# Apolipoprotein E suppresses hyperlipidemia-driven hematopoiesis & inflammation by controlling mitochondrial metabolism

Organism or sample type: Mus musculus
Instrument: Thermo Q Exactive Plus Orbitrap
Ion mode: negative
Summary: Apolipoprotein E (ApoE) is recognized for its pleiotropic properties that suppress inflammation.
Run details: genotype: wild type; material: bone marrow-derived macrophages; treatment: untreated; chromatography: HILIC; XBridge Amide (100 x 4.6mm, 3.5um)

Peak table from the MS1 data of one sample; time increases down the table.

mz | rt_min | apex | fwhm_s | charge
121.0393 | 0.06 | 1.0e5 | 179 | -
88.0407 | 0.12 | 9.4e5 | 10 | -
243.8996 | 0.12 | 3.7e5 | 10 | -
245.8951 | 0.12 | 1.3e5 | 10 | -
216.8807 | 0.12 | 1.0e5 | 12 | -
132.9004 | 0.15 | 7.9e5 | 26 | -
223.0203 | 0.15 | 1.9e5 | 172 | -
189.8617 | 0.15 | 8.0e4 | 15 | -
116.0719 | 0.23 | 1.2e6 | 19 | -
73.0297 | 0.29 | 5.1e5 | 9 | -
69.0095 | 0.32 | 6.4e5 | 29 | -
94.9906 | 0.32 | 7.6e4 | 175 | -
88.0407 | 0.35 | 1.1e6 | 19 | -
73.0297 | 0.46 | 4.6e5 | 19 | -
278.0006 | 0.52 | 6.8e4 | 86 | -
119.0310 | 0.55 | 7.9e4 | 48 | -
116.9726 | 0.58 | 6.6e5 | 12 | -
130.9575 | 0.58 | 4.7e5 | 33 | -
248.9735 | 0.58 | 9.5e4 | 170 | -
116.0719 | 0.63 | 1.2e6 | 12 | -
88.0407 | 0.63 | 9.8e5 | 16 | -
134.9003 | 0.63 | 5.6e4 | 36 | -
116.9726 | 0.72 | 7.0e5 | 10 | -
73.0296 | 0.72 | 4.7e5 | 9 | -
141.0114 | 0.72 | 9.1e4 | 31 | -
69.0095 | 0.75 | 7.0e5 | 22 | -
119.0173 | 0.78 | 8.3e5 | 21 | -
130.9574 | 0.78 | 4.8e5 | 7 | -
116.9726 | 0.89 | 6.5e5 | 15 | -
116.0719 | 0.92 | 1.2e6 | 34 | -
88.0408 | 0.92 | 9.8e5 | 12 | -
91.0303 | 0.95 | 1.9e5 | 10 | -
141.1915 | 0.98 | 7.4e4 | 17 | -
119.1703 | 0.98 | 7.3e4 | 17 | -
61.0203 | 1.01 | 6.2e4 | 9 | -
119.0173 | 1.04 | 8.2e5 | 7 | -
125.9004 | 1.12 | 6.6e4 | 64 | -
116.9726 | 1.15 | 7.0e5 | 12 | 1
91.0303 | 1.15 | 2.2e5 | 15 | -
119.3045 | 1.15 | 5.4e4 | 48 | -
